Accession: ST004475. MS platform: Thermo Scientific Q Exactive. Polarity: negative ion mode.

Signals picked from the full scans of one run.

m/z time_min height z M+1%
219.051 15.57 3.1e4 - -
456.846 15.57 2.9e4 - -
165.041 15.57 2.9e4 - -
274.872 15.58 2.2e5 - -
197.895 15.58 1.6e5 - -
314.905 15.58 1.3e5 - -
178.884 15.58 9.1e4 - -
412.882 15.58 5.8e4 - -
173.009 15.58 5.7e4 - -
158.925 15.58 5.7e4 - -
115.921 15.58 3.9e4 - -
334.879 15.58 3.7e4 - -
275.872 15.58 3.1e4 - -
314.880 15.59 1.0e5 - -
292.923 15.59 1.0e5 - -
236.903 15.59 9.6e4 - -
135.045 15.59 7.8e4 - -
80.963 15.59 4.8e4 - -
242.080 15.60 4.8e4 - -
168.043 15.60 3.1e4 - -
140.977 15.60 3.0e4 - -
293.176 15.61 3.2e5 - -
269.212 15.61 2.9e5 - -
124.052 15.61 2.9e5 - -
297.243 15.61 2.2e5 - -
271.228 15.61 1.7e5 - -
213.149 15.61 1.6e5 - -
158.082 15.61 1.4e5 - -
224.165 15.61 1.3e5 - -
145.087 15.61 1.1e5 - -
135.051 15.61 1.1e5 - -
173.082 15.61 1.0e5 - -
144.067 15.61 1.0e5 - -
299.202 15.61 9.6e4 - -
164.072 15.61 8.9e4 - -
99.047 15.61 8.5e4 - -
159.103 15.61 8.2e4 - -
199.134 15.61 8.2e4 - -
173.118 15.61 7.9e4 - -
346.260 15.61 7.8e4 - -
243.124 15.61 7.1e4 - -
301.217 15.61 6.7e4 - -
215.051 15.61 5.9e4 - -
187.134 15.61 5.2e4 - -
227.129 15.61 4.6e4 - -
241.108 15.61 4.5e4 - -
109.030 15.61 3.9e4 - -
138.067 15.61 3.6e4 - -
168.103 15.61 3.4e4 - -
197.082 15.61 3.3e4 - -
172.106 15.61 3.2e4 - -
97.001 15.63 1.5e5 - -
78.937 15.63 6.3e4 - -
280.910 15.63 4.3e4 - -
190.936 15.63 3.3e4 - -
276.895 15.63 3.2e4 - -
96.939 15.64 1.8e5 - -
140.964 15.64 1.1e5 - -
174.937 15.64 4.9e4 - -
358.887 15.64 3.3e4 - -
96.939 15.66 1.5e5 - -
199.947 15.66 3.5e4 - -
380.869 15.69 3.0e4 - -
356.898 15.73 3.8e4 - -
120.035 15.76 3.3e5 1 5
111.020 15.76 2.8e5 - -
130.061 15.76 2.2e5 - -
200.943 15.76 1.2e5 - -
124.052 15.76 1.1e5 - -
116.035 15.76 8.5e4 - -
92.034 15.76 6.0e4 - -
105.017 15.76 5.0e4 - -
144.067 15.76 5.0e4 - -
110.036 15.76 3.9e4 - -
352.213 15.76 3.8e4 - -
165.067 15.76 3.6e4 - -
179.038 15.77 2.6e5 - -
77.015 15.77 4.2e4 - -
142.051 15.77 3.7e4 - -
98.974 15.78 6.4e4 - -
175.946 15.87 9.4e4 - -
176.944 15.87 5.6e4 - -
198.983 15.88 4.7e4 - -
293.997 15.89 9.4e4 - -
236.988 15.89 3.9e4 - -
278.921 15.90 6.9e4 - -
192.911 15.91 2.9e5 - -
288.950 15.91 6.5e4 - -
98.956 15.91 4.0e4 - -
295.997 15.91 3.3e4 - -
338.887 15.92 3.1e4 - -
79.957 15.92 3.0e4 - -
140.963 15.93 1.0e5 - -
194.818 15.93 5.8e4 - -
389.291 15.97 3.2e5 1 20
111.020 15.97 3.0e5 - -
116.035 15.97 9.3e4 - -
92.034 15.97 6.7e4 - -
158.082 15.97 4.7e4 - -
118.051 15.97 4.6e4 - -
77.015 15.97 4.5e4 - -
197.012 15.97 3.2e4 - -
124.052 15.98 1.1e5 - -
164.072 15.98 7.3e4 - -
303.233 15.98 4.5e4 - -
301.217 15.98 4.4e4 - -
196.073 15.98 4.3e4 - -
130.061 15.99 2.3e5 - -
269.212 15.99 1.1e5 - -
346.260 15.99 1.0e5 - -
97.041 15.99 9.2e4 - -
299.202 15.99 6.8e4 - -
150.056 15.99 6.6e4 - -
297.243 15.99 6.5e4 - -
125.036 15.99 6.0e4 - -
124.040 15.99 5.6e4 - -
151.051 15.99 5.5e4 - -
352.213 15.99 5.5e4 - -
138.067 15.99 4.9e4 - -
165.078 15.99 4.8e4 - -
112.051 15.99 3.2e4 - -
221.155 15.99 3.2e4 - -
127.051 15.99 3.1e4 - -
137.061 16.01 4.4e4 - -
120.987 16.01 3.3e4 - -
271.228 16.03 4.0e4 - -
95.010 16.04 6.5e4 - -
372.971 16.06 4.6e4 - -
260.910 16.06 3.8e4 - -
77.015 16.09 3.2e4 - -
179.038 16.11 2.9e5 - -
155.063 16.11 8.1e4 - -
127.948 16.14 6.0e4 - -
152.986 16.14 3.8e4 - -
78.982 16.17 3.0e4 - -
213.964 16.18 8.3e4 - -
154.939 16.20 8.1e4 - -
94.951 16.20 6.3e4 - -
156.936 16.27 3.6e4 - -
111.020 16.37 3.4e5 - -
92.034 16.37 7.7e4 - -
118.051 16.37 5.0e4 - -
83.001 16.37 2.9e4 - -
137.987 16.40 4.0e4 - -
140.964 16.48 1.0e5 - -
179.038 16.54 2.9e5 - -
98.025 16.54 1.5e5 - -
130.061 16.54 1.4e5 - -
134.895 16.54 1.3e5 - -
124.052 16.54 9.5e4 - -
135.051 16.54 7.8e4 - -
131.091 16.54 7.2e4 - -
92.034 16.54 7.0e4 - -
130.051 16.54 6.2e4 - -
100.004 16.54 6.0e4 - -
88.004 16.54 5.1e4 - -
116.973 16.54 4.9e4 - -
136.892 16.54 4.9e4 - -
111.020 16.55 2.7e5 - -
102.056 16.55 7.4e4 - -
164.072 16.55 6.1e4 - -
117.075 16.55 2.9e4 - -
197.012 16.58 3.1e4 - -
141.070 16.59 1.0e5 - -
88.040 16.60 4.9e4 - -
173.957 16.65 1.6e5 - -
120.035 16.66 2.9e5 - -
124.052 16.71 1.3e5 - -
269.212 16.71 8.7e4 - -
164.072 16.71 8.0e4 - -
224.166 16.71 5.7e4 - -
297.243 16.71 5.0e4 - -
271.228 16.71 4.6e4 - -
158.082 16.71 4.2e4 - -
194.994 16.72 4.2e4 - -
95.010 16.76 7.6e4 - -
76.970 16.79 3.0e5 - -
97.000 16.83 7.4e4 - -
95.010 16.85 7.9e4 - -
234.914 16.88 3.2e5 - -
94.951 16.88 8.1e4 - -
262.953 16.88 4.0e4 - -
300.870 16.89 3.2e4 - -
165.078 16.91 2.9e4 - -
141.071 16.98 9.6e4 - -
92.034 16.99 5.6e4 - -
77.015 16.99 4.2e4 - -
97.000 17.02 6.9e4 - -
121.072 17.02 4.0e4 - -
155.064 17.03 8.6e4 - -
140.963 17.05 9.9e4 - -
177.903 17.11 4.2e4 - -
141.070 17.13 1.0e5 - -
273.883 17.13 9.6e4 - -
155.063 17.13 8.6e4 - -
330.902 17.13 8.4e4 - -
95.010 17.13 8.3e4 - -
194.993 17.13 5.8e4 - -
196.903 17.16 1.4e5 - -
240.871 17.18 3.6e4 - -
